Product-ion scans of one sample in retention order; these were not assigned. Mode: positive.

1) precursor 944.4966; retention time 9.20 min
932.4395; 77 | 930.4113; 71 | 925.4442; 66 | 849.3296; 100 | 848.3091; 74 | 836.3925; 54 | 816.3281; 47 | 775.0951; 48 | 725.3296; 46 | 671.7906; 49 | 566.9037; 45 | 508.2242; 49 | 485.3842; 45 | 432.1706; 47 | 417.2087; 50 | 402.2263; 48 | 309.8899; 62 | 284.8413; 45 | 266.1172; 50 | 242.9275; 46 | 235.0945; 54 | 161.0161; 45

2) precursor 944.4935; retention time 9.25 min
941.4525; 44 | 930.4234; 100 | 883.8547; 40 | 852.3717; 49 | 848.3533; 57 | 848.3362; 56 | 847.3950; 86 | 740.8614; 38 | 635.4232; 38 | 579.1621; 40 | 447.8297; 40 | 430.9195; 41 | 427.0677; 46 | 409.1903; 39 | 386.2039; 50 | 331.9095; 53 | 270.9867; 48 | 226.0467; 38 | 179.1719; 38 | 158.9582; 38 | 147.0728; 48 | 129.9806; 38

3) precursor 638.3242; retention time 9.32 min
636.3002; 39 | 634.5233; 33 | 630.7884; 48 | 630.2860; 69 | 629.2794; 56 | 628.8035; 48 | 628.2870; 69 | 627.2498; 43 | 621.7836; 46 | 621.2788; 31 | 619.2778; 47 | 614.2728; 56 | 613.2696; 36 | 608.7799; 37 | 578.7722; 33 | 377.1659; 32 | 364.1183; 36 | 359.1580; 66 | 271.1044; 34 | 226.9527; 68 | 220.1132; 100 | 120.0668; 40

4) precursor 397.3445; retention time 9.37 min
395.2036; 73 | 394.4487; 68 | 377.3413; 83 | 371.7059; 83 | 366.0828; 98 | 327.9215; 76 | 327.2263; 68 | 315.1846; 73 | 298.1981; 68 | 271.2451; 76 | 210.0783; 73 | 196.0556; 65 | 187.0433; 94 | 160.9855; 70 | 149.1313; 78 | 143.0407; 86 | 139.8923; 95 | 139.0743; 68 | 134.9763; 100 | 128.1669; 76 | 119.0061; 76 | 112.9388; 71

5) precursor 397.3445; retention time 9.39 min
395.1952; 49 | 394.7297; 73 | 383.3536; 49 | 365.1356; 51 | 364.1049; 48 | 358.0546; 51 | 357.1400; 100 | 330.9019; 66 | 322.0877; 46 | 313.1620; 73 | 307.6758; 61 | 305.2960; 66 | 259.1246; 51 | 233.1058; 49 | 221.2278; 54 | 221.1065; 46 | 196.0864; 48 | 194.0551; 67 | 192.0192; 56 | 181.0762; 54 | 171.0915; 50 | 101.0043; 48

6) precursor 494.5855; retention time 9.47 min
492.9839; 17 | 492.5461; 25 | 491.4385; 14 | 471.8051; 11 | 453.7833; 12 | 432.8320; 11 | 389.3110; 12 | 386.2501; 12 | 386.2110; 13 | 362.9200; 15 | 336.0443; 12 | 292.9151; 14 | 288.9210; 22 | 287.1463; 11 | 271.3172; 11 | 227.1117; 13 | 226.9868; 13 | 226.9507; 100 | 221.1270; 11 | 181.1269; 12 | 158.9673; 14 | 90.9768; 14

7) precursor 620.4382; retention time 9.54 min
618.9370; 58 | 618.4316; 100 | 618.2819; 49 | 617.4316; 51 | 610.8651; 35 | 603.9587; 35 | 551.3304; 39 | 550.4525; 82 | 549.4824; 46 | 532.1439; 43 | 529.3881; 41 | 498.0004; 37 | 467.7053; 35 | 442.8753; 45 | 422.3132; 41 | 414.8697; 38 | 391.3007; 38 | 289.7796; 35 | 259.1724; 39 | 241.0701; 50 | 226.9540; 42 | 133.0870; 40

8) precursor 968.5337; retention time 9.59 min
966.5364; 39 | 966.4377; 100 | 951.4778; 68 | 950.4866; 95 | 937.4658; 41 | 936.4703; 50 | 920.4792; 71 | 919.4738; 76 | 918.4564; 63 | 900.4451; 55 | 826.3484; 55 | 794.3372; 54 | 767.3875; 40 | 756.2746; 60 | 749.3952; 42 | 731.3753; 55 | 590.2647; 43 | 575.2016; 44 | 565.2537; 41 | 401.2117; 45 | 239.0292; 48 | 226.9517; 69

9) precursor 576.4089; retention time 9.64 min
574.9067; 64 | 574.4040; 58 | 574.3255; 69 | 573.4230; 93 | 573.3571; 64 | 565.8885; 69 | 552.7984; 61 | 546.7645; 64 | 543.3724; 87 | 539.2419; 66 | 531.4963; 58 | 515.3323; 61 | 505.4494; 58 | 442.8473; 90 | 439.1442; 57 | 402.2978; 78 | 371.1609; 100 | 359.2753; 79 | 252.0700; 58 | 207.1203; 82 | 207.1002; 66 | 138.0855; 73

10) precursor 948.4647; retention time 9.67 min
946.4328; 51 | 944.4995; 53 | 943.9702; 46 | 847.3709; 57 | 822.4164; 47 | 731.8567; 55 | 729.3229; 45 | 713.4042; 45 | 678.4550; 48 | 653.1738; 46 | 652.2890; 57 | 617.0687; 43 | 604.2764; 70 | 594.8174; 43 | 393.0860; 53 | 391.2612; 43 | 365.1922; 47 | 362.9402; 57 | 226.9462; 100 | 208.1384; 43 | 193.0380; 64 | 158.9665; 47

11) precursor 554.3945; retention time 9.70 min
552.3669; 55 | 551.8992; 66 | 551.3610; 93 | 543.8790; 69 | 543.3759; 68 | 529.9930; 73 | 513.7844; 66 | 480.3192; 55 | 479.4951; 53 | 478.3452; 61 | 468.4677; 73 | 444.0969; 64 | 415.0361; 64 | 358.2617; 62 | 352.8052; 56 | 284.9048; 74 | 272.9656; 70 | 242.0756; 55 | 226.9458; 100 | 214.1568; 64 | 158.9767; 62 | 144.0715; 64

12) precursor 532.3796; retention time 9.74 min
530.3822; 60 | 530.3464; 52 | 529.8782; 100 | 529.8187; 47 | 529.3903; 52 | 529.3127; 50 | 521.8726; 49 | 496.2974; 35 | 467.2114; 34 | 450.1106; 36 | 446.1154; 45 | 436.7048; 40 | 395.7273; 37 | 367.3193; 42 | 364.2960; 61 | 362.6985; 35 | 340.2466; 34 | 254.1384; 77 | 189.1044; 37 | 187.0845; 36 | 144.0759; 44 | 117.0862; 36

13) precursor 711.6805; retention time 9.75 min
709.5856; 7 | 691.3113; 6 | 618.5494; 6 | 527.2939; 6 | 444.8679; 6 | 437.2082; 7 | 415.1341; 6 | 414.3275; 6 | 402.2231; 6 | 371.1696; 13 | 368.3209; 21 | 367.3172; 100 | 367.0133; 6 | 366.2401; 6 | 362.9493; 6 | 311.1560; 5 | 226.9530; 18 | 220.9381; 6 | 211.0954; 6 | 168.9481; 6 | 158.9612; 6 | 151.1533; 7

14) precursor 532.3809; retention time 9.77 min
530.8787; 66 | 530.3934; 66 | 530.3616; 45 | 529.8815; 62 | 529.8105; 52 | 529.3783; 100 | 522.3760; 72 | 521.8702; 41 | 496.3316; 43 | 489.8042; 52 | 455.4632; 53 | 450.1178; 61 | 448.1148; 69 | 446.1141; 41 | 395.2259; 81 | 321.8658; 43 | 276.1582; 43 | 263.2768; 39 | 226.9480; 50 | 210.1446; 44 | 164.1065; 43 | 141.0505; 44

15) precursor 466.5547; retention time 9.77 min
464.4588; 59 | 464.2809; 68 | 428.0631; 71 | 423.3320; 88 | 417.0777; 77 | 400.2168; 82 | 376.1971; 70 | 368.3137; 66 | 368.0540; 77 | 367.3175; 89 | 353.2349; 75 | 344.9647; 62 | 243.2907; 86 | 242.9276; 64 | 242.2779; 64 | 227.1997; 96 | 225.0717; 64 | 214.2498; 75 | 177.1286; 89 | 169.1107; 75 | 142.9906; 70 | 108.0001; 100

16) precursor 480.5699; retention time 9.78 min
478.5276; 100 | 478.3182; 86 | 477.4528; 56 | 467.4554; 73 | 441.3116; 73 | 412.8895; 77 | 402.1822; 72 | 400.1531; 70 | 380.3584; 59 | 367.3327; 69 | 345.2050; 59 | 329.2346; 55 | 293.1637; 78 | 272.2588; 61 | 261.2527; 64 | 256.2903; 70 | 239.1302; 69 | 239.0317; 64 | 228.2704; 48 | 183.1010; 73 | 158.9615; 59 | 136.8883; 89

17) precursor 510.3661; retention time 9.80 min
508.5829; 100 | 508.4030; 5 | 508.3426; 5 | 507.8503; 7 | 507.7838; 6 | 507.3174; 8 | 506.6677; 5 | 499.8529; 7 | 493.4611; 5 | 472.1061; 5 | 457.4367; 5 | 451.4500; 5 | 442.8687; 5 | 442.4583; 5 | 439.4380; 6 | 429.2579; 6 | 429.1425; 5 | 417.7286; 6 | 256.2972; 5 | 226.9502; 6 | 133.0847; 5 | 109.0992; 6

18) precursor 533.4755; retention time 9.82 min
531.7197; 46 | 531.3674; 58 | 530.7779; 46 | 524.7791; 46 | 491.1280; 45 | 467.2332; 42 | 465.2181; 100 | 463.7678; 43 | 453.7714; 46 | 452.1138; 61 | 450.6902; 48 | 450.1119; 51 | 448.1173; 60 | 447.1180; 46 | 429.2506; 43 | 395.2162; 50 | 346.7943; 46 | 329.2438; 49 | 285.8097; 42 | 246.1621; 43 | 226.9483; 98 | 173.0630; 55

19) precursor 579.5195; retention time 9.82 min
577.7360; 61 | 577.4881; 68 | 577.4411; 100 | 577.3611; 52 | 576.9039; 56 | 576.5267; 46 | 576.3853; 86 | 575.8480; 68 | 483.7722; 65 | 480.5577; 52 | 468.8091; 53 | 433.4545; 49 | 358.1833; 47 | 329.2392; 52 | 307.8823; 45 | 297.0863; 47 | 226.9454; 58 | 207.1009; 59 | 190.9014; 59 | 184.8914; 51 | 149.1317; 52 | 121.0955; 46

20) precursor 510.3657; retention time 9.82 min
508.5796; 100 | 508.3294; 9 | 507.3340; 9 | 490.7928; 7 | 476.4526; 11 | 475.4511; 30 | 462.9753; 7 | 458.4441; 13 | 457.4404; 22 | 439.4227; 8 | 408.1244; 7 | 369.3584; 9 | 351.2003; 8 | 261.2117; 7 | 249.2350; 7 | 235.9713; 7 | 189.1100; 8 | 181.1569; 9 | 175.1428; 7 | 133.0975; 7 | 111.1148; 13 | 109.0999; 8

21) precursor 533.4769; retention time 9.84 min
531.4474; 80 | 531.3646; 95 | 531.2565; 86 | 526.6725; 73 | 450.1194; 62 | 446.1189; 100 | 440.9281; 70 | 424.8372; 62 | 347.7064; 63 | 329.2412; 91 | 268.2872; 62 | 264.9283; 58 | 255.1165; 62 | 246.1276; 57 | 243.1175; 63 | 221.1925; 65 | 183.2038; 66 | 166.1247; 76 | 158.9669; 62 | 127.0363; 57 | 109.0994; 57 | 50.0284; 62

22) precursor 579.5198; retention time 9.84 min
577.4606; 90 | 576.4829; 68 | 547.3850; 65 | 543.1141; 68 | 514.5568; 73 | 511.2529; 63 | 510.3352; 69 | 491.4188; 60 | 461.1140; 76 | 447.8971; 69 | 444.9997; 65 | 407.2842; 63 | 369.1669; 73 | 363.1458; 68 | 299.2030; 60 | 255.0434; 61 | 226.9573; 84 | 207.1029; 100 | 205.1292; 85 | 203.1286; 60 | 158.9719; 76 | 143.1124; 84

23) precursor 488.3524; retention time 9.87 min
485.7947; 100 | 485.7668; 64 | 485.3541; 86 | 485.2879; 61 | 478.3279; 67 | 477.8579; 68 | 477.8275; 57 | 459.2988; 57 | 449.3341; 49 | 429.0767; 62 | 427.3510; 61 | 427.1617; 50 | 414.4080; 61 | 381.3609; 64 | 378.0683; 50 | 355.1268; 54 | 317.1383; 53 | 273.1794; 82 | 265.9644; 71 | 190.9973; 57 | 146.0991; 62 | 133.0916; 69

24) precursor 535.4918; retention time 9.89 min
533.4515; 100 | 533.3759; 73 | 532.8618; 56 | 532.3656; 53 | 531.3640; 23 | 510.9058; 22 | 507.3043; 22 | 503.3047; 23 | 453.7889; 27 | 450.1028; 33 | 449.1254; 30 | 446.1100; 42 | 430.3019; 21 | 409.2261; 24 | 289.7832; 21 | 273.7916; 25 | 265.9636; 23 | 236.1329; 22 | 205.1489; 25 | 179.0119; 22 | 155.0985; 23 | 143.1051; 21

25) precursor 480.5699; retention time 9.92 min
478.3932; 42 | 478.0363; 81 | 477.3134; 28 | 463.4199; 45 | 462.3964; 50 | 454.7250; 62 | 446.0788; 56 | 444.0826; 38 | 442.4208; 45 | 441.3338; 100 | 438.2361; 49 | 434.7391; 55 | 420.0343; 41 | 419.3942; 49 | 365.3447; 43 | 364.3601; 48 | 243.2842; 43 | 226.9450; 74 | 62.9782; 44

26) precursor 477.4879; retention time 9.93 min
475.3267; 100 | 474.4547; 69 | 474.2995; 33 | 463.3385; 49 | 449.2961; 44 | 446.0830; 48 | 442.4344; 67 | 441.4376; 43 | 441.2913; 48 | 436.9829; 47 | 412.2432; 68 | 411.3426; 65 | 396.2892; 53 | 389.4135; 43 | 339.1346; 49 | 305.1707; 52 | 203.1753; 43 | 166.0552; 51 | 164.1373; 65 | 156.0791; 54

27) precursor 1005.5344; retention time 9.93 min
1003.9152; 59 | 1000.9724; 60 | 988.4621; 87 | 986.4910; 79 | 984.5801; 67 | 954.4506; 55 | 950.7158; 53 | 944.4911; 60 | 927.4907; 61 | 908.2919; 61 | 902.4725; 53 | 736.8788; 55 | 635.2520; 60 | 630.4154; 53 | 558.5511; 54 | 529.2419; 54 | 478.2626; 56 | 463.3427; 62 | 436.1886; 55 | 430.9114; 100 | 158.9628; 54 | 117.0795; 55

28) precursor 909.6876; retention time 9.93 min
906.5801; 45 | 892.5755; 30 | 874.5001; 29 | 873.2292; 32 | 867.4516; 32 | 707.5377; 35 | 706.5269; 34 | 702.8617; 30 | 665.4239; 35 | 650.3138; 29 | 634.9009; 29 | 620.2922; 36 | 565.1936; 32 | 517.2052; 30 | 498.9056; 30 | 469.9336; 33 | 226.9990; 29 | 226.9480; 100 | 213.0544; 30 | 212.1055; 30 | 158.9651; 36 | 147.0412; 33

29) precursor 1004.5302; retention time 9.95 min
987.4592; 75 | 875.4464; 74 | 862.3690; 87 | 733.2352; 87 | 628.3123; 82 | 612.2623; 69 | 558.5925; 77 | 542.7601; 69 | 466.2167; 72 | 463.2777; 70 | 407.2188; 70 | 397.3312; 90 | 397.2320; 69 | 329.2488; 72 | 306.1933; 69 | 246.0894; 95 | 226.9468; 84 | 202.0987; 67 | 166.9898; 79 | 163.9891; 80 | 158.9639; 100 | 133.1006; 79

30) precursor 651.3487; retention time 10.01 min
649.4421; 12 | 649.3550; 13 | 645.3484; 10 | 634.2961; 20 | 633.3024; 25 | 606.2788; 13 | 588.2679; 12 | 587.2639; 34 | 579.2982; 12 | 577.2941; 11 | 570.6282; 10 | 561.2862; 18 | 560.2687; 31 | 559.2694; 100 | 531.2439; 11 | 513.2303; 12 | 503.2459; 13 | 473.2385; 19 | 459.2276; 11 | 435.2449; 10 | 422.2413; 13 | 191.0190; 10

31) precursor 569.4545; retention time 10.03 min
567.3995; 41 | 566.5898; 36 | 560.3442; 31 | 555.4271; 41 | 533.4511; 52 | 520.9048; 34 | 516.4763; 29 | 477.5791; 30 | 437.2322; 29 | 372.2509; 35 | 364.9337; 31 | 362.9241; 71 | 332.8486; 29 | 301.1266; 32 | 272.1866; 30 | 226.9490; 100 | 214.1567; 34 | 209.2253; 35 | 186.0836; 31 | 183.9423; 36 | 173.1520; 28 | 158.9632; 59

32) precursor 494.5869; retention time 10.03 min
492.8263; 42 | 492.5388; 45 | 491.3519; 50 | 479.2368; 43 | 476.3534; 39 | 471.8076; 39 | 466.1098; 39 | 424.1352; 42 | 412.8573; 37 | 304.7986; 35 | 289.1260; 48 | 270.3045; 44 | 268.3030; 39 | 252.9177; 38 | 226.9868; 42 | 226.9485; 100 | 225.0897; 42 | 222.8558; 39 | 219.1662; 36 | 175.1424; 36 | 174.8738; 35 | 167.0646; 38

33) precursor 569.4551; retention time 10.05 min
567.4090; 44 | 567.3193; 40 | 566.6657; 28 | 566.4241; 29 | 533.4497; 33 | 532.4286; 27 | 532.3333; 23 | 512.0128; 24 | 505.4337; 24 | 504.9443; 25 | 464.4999; 23 | 430.9137; 61 | 362.9257; 100 | 336.9754; 24 | 323.9762; 29 | 294.9319; 34 | 251.2777; 23 | 243.1791; 23 | 231.1135; 23 | 226.9488; 100 | 214.1542; 23 | 158.9607; 23

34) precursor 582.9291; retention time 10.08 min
580.4875; 34 | 579.9304; 18 | 579.4896; 100 | 579.3563; 33 | 569.3845; 16 | 553.3940; 18 | 539.4373; 16 | 518.0115; 16 | 513.4105; 20 | 464.5005; 16 | 444.3154; 16 | 443.4977; 17 | 424.2178; 19 | 422.1870; 17 | 419.6961; 17 | 404.2091; 17 | 397.2488; 20 | 376.9433; 23 | 372.1708; 18 | 362.9196; 17 | 157.0879; 21 | 115.1131; 20

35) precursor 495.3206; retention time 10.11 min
493.7779; 18 | 493.5659; 33 | 493.4286; 28 | 492.3890; 18 | 492.3063; 17 | 478.5247; 17 | 463.2750; 20 | 441.4342; 23 | 440.4019; 18 | 415.2924; 20 | 414.2688; 19 | 409.1745; 18 | 396.2186; 17 | 363.7873; 18 | 320.1623; 23 | 264.2959; 26 | 262.8547; 18 | 259.2500; 17 | 226.9482; 100 | 220.9293; 18 | 197.1276; 16 | 158.9627; 31

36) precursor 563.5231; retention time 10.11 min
561.4848; 58 | 561.4094; 22 | 561.3188; 31 | 530.2965; 22 | 496.3033; 30 | 495.2976; 25 | 465.7716; 21 | 430.9120; 22 | 429.2877; 29 | 413.3357; 25 | 413.2567; 27 | 362.9217; 100 | 330.8481; 22 | 324.9987; 22 | 321.0283; 29 | 299.8060; 23 | 296.3287; 29 | 271.8984; 24 | 235.1649; 23 | 226.9519; 44 | 173.0789; 40 | 158.9629; 46

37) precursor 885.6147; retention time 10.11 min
881.4132; 5 | 866.4536; 5 | 843.5282; 4 | 653.2825; 4 | 498.3304; 5 | 497.3103; 9 | 496.3030; 31 | 495.5760; 10 | 495.2979; 100 | 494.5612; 34 | 494.4283; 4 | 493.4120; 5 | 491.4323; 4 | 435.1384; 5 | 430.9167; 5 | 414.2650; 6 | 413.2665; 33 | 362.9270; 5 | 301.1440; 4 | 276.1518; 4 | 241.0800; 5 | 226.9520; 9

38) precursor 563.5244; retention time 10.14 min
561.3994; 65 | 561.3427; 21 | 561.2705; 22 | 554.6550; 21 | 522.3428; 21 | 496.8211; 23 | 493.4177; 21 | 490.2552; 22 | 465.2393; 21 | 430.9125; 48 | 425.8844; 21 | 413.2631; 33 | 362.9222; 47 | 362.0585; 23 | 309.0779; 28 | 297.2202; 23 | 294.9359; 33 | 272.9695; 21 | 226.9492; 100 | 173.0750; 21 | 158.9638; 48 | 145.0404; 24

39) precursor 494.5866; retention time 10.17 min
492.5504; 95 | 492.2488; 100 | 491.2577; 82 | 491.1620; 30 | 460.4981; 33 | 459.4638; 41 | 457.1388; 31 | 453.7849; 36 | 452.4712; 38 | 439.3826; 33 | 387.1192; 28 | 385.1794; 28 | 336.3329; 37 | 325.2062; 33 | 292.9221; 36 | 270.3119; 85 | 242.2810; 59 | 226.9473; 90 | 209.0240; 34 | 135.1221; 34 | 133.0847; 29 | 97.0668; 30

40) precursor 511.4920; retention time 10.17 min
509.5800; 56 | 509.3802; 10 | 508.5788; 100 | 497.4121; 9 | 494.4637; 14 | 493.4580; 35 | 476.4462; 13 | 475.4571; 41 | 458.4631; 12 | 458.4304; 9 | 457.4440; 12 | 439.4192; 8 | 389.1307; 10 | 359.4153; 9 | 308.8918; 16 | 301.2960; 8 | 235.2072; 10 | 148.1220; 9 | 133.0939; 8 | 109.1055; 10 | 96.0908; 8 | 95.0867; 9

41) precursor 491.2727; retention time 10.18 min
489.2581; 100 | 488.8336; 39 | 488.3278; 28 | 488.2598; 25 | 475.4425; 21 | 469.8131; 25 | 449.3804; 20 | 444.3486; 21 | 431.2726; 20 | 410.3380; 45 | 409.4636; 20 | 409.3348; 22 | 365.7176; 20 | 358.1299; 20 | 273.1267; 28 | 252.1999; 20 | 247.0743; 19 | 243.1265; 28 | 226.9450; 42 | 218.9192; 20 | 158.9599; 22 | 132.9791; 20

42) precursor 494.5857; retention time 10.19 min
492.7874; 71 | 492.5440; 48 | 492.2677; 38 | 491.4202; 96 | 489.8002; 61 | 477.4315; 61 | 471.7905; 58 | 409.3245; 46 | 402.2424; 61 | 399.6997; 56 | 362.9164; 52 | 291.2587; 54 | 262.0352; 68 | 243.2847; 52 | 226.9479; 100 | 163.1468; 62 | 158.9641; 56 | 156.0965; 62 | 91.0509; 80

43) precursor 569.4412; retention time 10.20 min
567.4138; 100 | 566.5122; 6 | 566.3464; 6 | 565.5076; 8 | 564.5151; 6 | 532.3644; 7 | 442.1653; 6 | 430.9063; 18 | 399.3258; 6 | 363.9324; 8 | 362.9246; 20 | 350.8900; 6 | 344.2335; 6 | 294.9318; 5 | 294.1735; 6 | 269.1481; 6 | 243.1693; 7 | 226.9521; 17 | 225.1077; 6 | 160.9628; 6 | 158.9622; 17 | 118.9389; 7

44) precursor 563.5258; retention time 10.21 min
362.9265; 100 | 226.9519; 93

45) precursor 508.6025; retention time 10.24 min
506.5058; 68 | 505.4966; 36 | 505.4519; 46 | 493.4540; 37 | 473.4711; 26 | 463.4455; 24 | 453.0856; 24 | 452.4207; 26 | 433.4594; 27 | 420.8234; 26 | 419.2285; 24 | 413.2677; 30 | 369.1907; 27 | 306.8962; 100 | 304.8903; 39 | 291.1580; 25 | 289.7978; 29 | 256.3010; 30 | 255.2283; 24 | 191.1823; 28 | 167.1090; 27 | 164.1174; 24

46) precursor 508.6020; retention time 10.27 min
506.3259; 65 | 505.3993; 60 | 492.5406; 59 | 489.4359; 54 | 471.7831; 55 | 471.1176; 54 | 457.4761; 51 | 448.4664; 49 | 439.4379; 56 | 439.1793; 65 | 414.7574; 61 | 371.1634; 63 | 325.1783; 56 | 323.8553; 55 | 306.8845; 57 | 288.9239; 49 | 257.3118; 49 | 257.2703; 50 | 226.9473; 100 | 155.1013; 49 | 153.0927; 52 | 137.1358; 55

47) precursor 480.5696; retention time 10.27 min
478.3953; 67 | 477.2153; 69 | 466.4593; 72 | 462.3248; 63 | 446.0866; 38 | 445.4831; 69 | 438.3205; 70 | 414.2631; 58 | 412.1189; 100 | 411.2264; 56 | 361.3091; 66 | 325.2932; 58 | 311.1212; 75 | 275.2696; 69 | 243.1829; 59 | 240.2557; 59 | 184.8915; 81 | 163.1422; 63 | 158.9595; 61 | 149.0758; 64

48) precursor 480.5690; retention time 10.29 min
477.8321; 71 | 448.1075; 69 | 446.1001; 69 | 441.3162; 59 | 365.1395; 66 | 351.3602; 76 | 333.2740; 66 | 245.1137; 100 | 243.2911; 90 | 169.1006; 86 | 165.0489; 71 | 129.9850; 74 | 124.0325; 88

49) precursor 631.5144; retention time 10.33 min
629.3285; 4 | 628.3774; 3 | 599.4083; 4 | 592.3540; 3 | 565.5071; 6 | 564.5010; 29 | 563.6183; 4 | 563.4982; 100 | 561.8714; 3 | 546.0295; 3 | 515.9379; 3 | 510.4194; 3 | 491.9207; 3 | 490.9059; 4 | 460.2243; 3 | 400.0814; 3 | 378.1413; 3 | 362.9198; 10 | 310.8639; 3 | 269.1315; 3 | 226.9495; 7 | 205.0403; 3

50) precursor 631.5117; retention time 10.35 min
566.5150; 5 | 565.5005; 11 | 564.5663; 4 | 564.5020; 45 | 563.4987; 100 | 561.2707; 5 | 544.4774; 5 | 533.3427; 4 | 493.4567; 5 | 474.2012; 4 | 473.3304; 4 | 432.1407; 4 | 429.4474; 6 | 381.2945; 4 | 371.2109; 4 | 362.9214; 5 | 226.9503; 14 | 205.1259; 4 | 184.0961; 4 | 178.1579; 4 | 177.0307; 4 | 158.9657; 11

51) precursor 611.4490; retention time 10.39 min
609.3726; 100 | 607.3729; 63 | 596.2167; 72 | 592.3595; 84 | 573.4422; 61 | 566.5109; 66 | 552.3219; 82 | 551.5084; 66 | 549.4537; 73 | 472.8951; 61 | 407.2957; 63 | 339.0136; 70 | 336.9354; 66 | 308.8882; 90 | 302.2156; 87 | 282.3125; 76 | 280.2343; 67 | 227.0050; 67 | 200.9572; 67 | 173.1490; 69 | 155.1381; 82 | 101.0963; 67

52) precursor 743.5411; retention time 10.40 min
741.7979; 71 | 741.5214; 69 | 740.5029; 72 | 740.4379; 100 | 725.4855; 76 | 715.4530; 86 | 711.6199; 86 | 616.5701; 81 | 608.8723; 78 | 605.8779; 71 | 541.8802; 90 | 505.3203; 84 | 469.9114; 84 | 420.8749; 69 | 402.3742; 78 | 391.1513; 72 | 339.0833; 78 | 320.8529; 84 | 270.9765; 71 | 200.9459; 69 | 195.0065; 91 | 154.1283; 71

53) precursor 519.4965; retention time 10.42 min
517.4202; 54 | 517.3647; 100 | 516.4453; 54 | 505.4875; 56 | 477.9538; 54 | 455.2686; 76 | 453.9191; 76 | 451.9030; 60 | 431.4289; 53 | 423.4023; 53 | 395.1887; 56 | 393.8288; 60 | 367.3524; 57 | 334.9402; 50 | 333.2195; 64 | 325.0593; 54 | 317.9009; 50 | 313.3327; 53 | 284.8478; 50 | 235.1401; 71 | 189.1644; 58 | 167.1805; 53

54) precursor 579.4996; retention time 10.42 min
577.4781; 100 | 577.3912; 6 | 577.2772; 41 | 574.8064; 5 | 558.1751; 5 | 550.2877; 5 | 549.2737; 12 | 545.4957; 5 | 544.1578; 5 | 522.2964; 8 | 504.2488; 8 | 503.2346; 11 | 490.2323; 5 | 476.2119; 5 | 462.2019; 5 | 449.2794; 5 | 442.3038; 6 | 421.2458; 5 | 420.2255; 6 | 353.2579; 4 | 220.1074; 6 | 107.9651; 5

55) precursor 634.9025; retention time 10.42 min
632.4578; 11 | 631.4661; 16 | 598.8881; 9 | 597.3597; 8 | 569.3175; 10 | 566.5040; 18 | 565.5073; 33 | 565.3074; 8 | 564.5031; 86 | 563.4991; 100 | 512.2385; 8 | 498.9113; 9 | 430.9097; 18 | 429.2830; 8 | 363.9235; 8 | 362.9256; 16 | 357.1063; 9 | 277.2240; 7 | 226.9781; 10 | 226.9496; 38 | 217.0795; 7 | 158.9646; 15

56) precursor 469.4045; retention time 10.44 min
467.5315; 84 | 467.3383; 23 | 467.2230; 20 | 466.8175; 21 | 466.5330; 100 | 466.3435; 23 | 455.4385; 20 | 449.8112; 20 | 424.3981; 21 | 367.2190; 25 | 312.0024; 23 | 283.1775; 36 | 280.1479; 23 | 268.1241; 20 | 265.9607; 61 | 264.9268; 22 | 249.1749; 23 | 236.1056; 28 | 184.8993; 22 | 153.0629; 20 | 139.1473; 22 | 122.0632; 21

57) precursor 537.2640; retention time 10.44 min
535.4688; 52 | 523.5085; 64 | 505.4958; 100 | 491.4907; 15 | 487.4878; 55 | 481.4561; 13 | 479.4707; 26 | 471.3910; 15 | 461.4716; 20 | 455.4601; 66 | 453.7855; 15 | 449.4288; 13 | 429.4464; 14 | 391.3996; 18 | 377.3730; 13 | 373.3824; 15 | 363.3670; 14 | 363.3391; 17 | 336.9307; 13 | 149.1307; 14 | 135.1172; 17 | 123.1167; 14

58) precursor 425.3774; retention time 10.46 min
423.3417; 46 | 422.2568; 46 | 411.3593; 67 | 391.3566; 49 | 381.2254; 61 | 367.2317; 100 | 360.3296; 51 | 357.1457; 52 | 343.1198; 57 | 337.1295; 49 | 305.1468; 49 | 299.1274; 46 | 288.9233; 45 | 248.2398; 53 | 239.1431; 58 | 221.1156; 53 | 216.9213; 48 | 215.1077; 52 | 200.7685; 48 | 190.0937; 56 | 174.9163; 58 | 156.9882; 47

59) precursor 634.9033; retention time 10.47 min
633.3912; 9 | 633.2579; 11 | 629.9467; 10 | 566.8658; 9 | 565.5059; 32 | 564.5050; 99 | 563.5015; 100 | 560.7460; 10 | 499.9176; 8 | 498.8457; 9 | 432.9127; 14 | 430.9191; 26 | 420.9001; 9 | 362.9256; 40 | 345.1320; 11 | 226.9514; 27 | 226.8764; 9 | 177.1291; 11 | 172.0749; 8 | 158.9621; 31 | 146.1161; 8 | 94.0668; 8

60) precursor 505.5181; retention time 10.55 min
503.3496; 67 | 494.2999; 75 | 491.4323; 70 | 472.2627; 73 | 467.3621; 98 | 465.1703; 67 | 420.2308; 65 | 392.3653; 65 | 389.8462; 71 | 372.9549; 75 | 335.1519; 60 | 320.8611; 71 | 301.2067; 62 | 257.3084; 60 | 235.1374; 67 | 230.9839; 78 | 210.1221; 65 | 207.2126; 81 | 193.1546; 68 | 185.8886; 100 | 184.8925; 65 | 123.1144; 71

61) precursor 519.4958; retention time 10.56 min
517.4565; 90 | 517.3762; 100 | 512.5902; 40 | 505.5080; 62 | 471.2768; 46 | 455.4503; 43 | 441.4380; 46 | 430.9095; 39 | 416.7941; 46 | 385.8793; 42 | 385.1731; 57 | 382.8008; 39 | 362.9599; 43 | 337.2866; 58 | 330.8479; 42 | 306.8806; 41 | 271.1505; 46 | 260.7163; 44 | 257.7458; 56 | 226.9444; 44 | 177.1582; 39 | 137.0633; 47

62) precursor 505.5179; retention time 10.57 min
503.2928; 100 | 471.1170; 65 | 441.2981; 70 | 436.8461; 71 | 422.2280; 68 | 407.8467; 84 | 388.8498; 64 | 385.3868; 59 | 375.2107; 67 | 338.0253; 80 | 336.2493; 59 | 321.8649; 68 | 320.8594; 93 | 309.1195; 62 | 288.1494; 74 | 259.9200; 72 | 252.8707; 71 | 240.8048; 67 | 211.1243; 80 | 184.8846; 91 | 137.1309; 74 | 122.0962; 61

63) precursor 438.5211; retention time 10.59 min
436.2378; 64 | 435.3482; 57 | 405.2468; 57 | 403.8098; 54 | 398.1783; 55 | 386.3100; 81 | 371.1646; 100 | 332.8969; 57 | 323.1895; 91 | 315.1538; 63 | 284.8114; 55 | 265.1444; 66 | 219.0785; 58 | 103.0510; 60 | 102.0674; 54

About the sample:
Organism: Cyanobacteria
MS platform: maXis
Preparation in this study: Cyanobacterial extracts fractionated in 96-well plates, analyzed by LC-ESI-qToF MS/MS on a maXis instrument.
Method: LC-ESI-qToF MS/MS, maXis
Dataset: Cyanobacteria
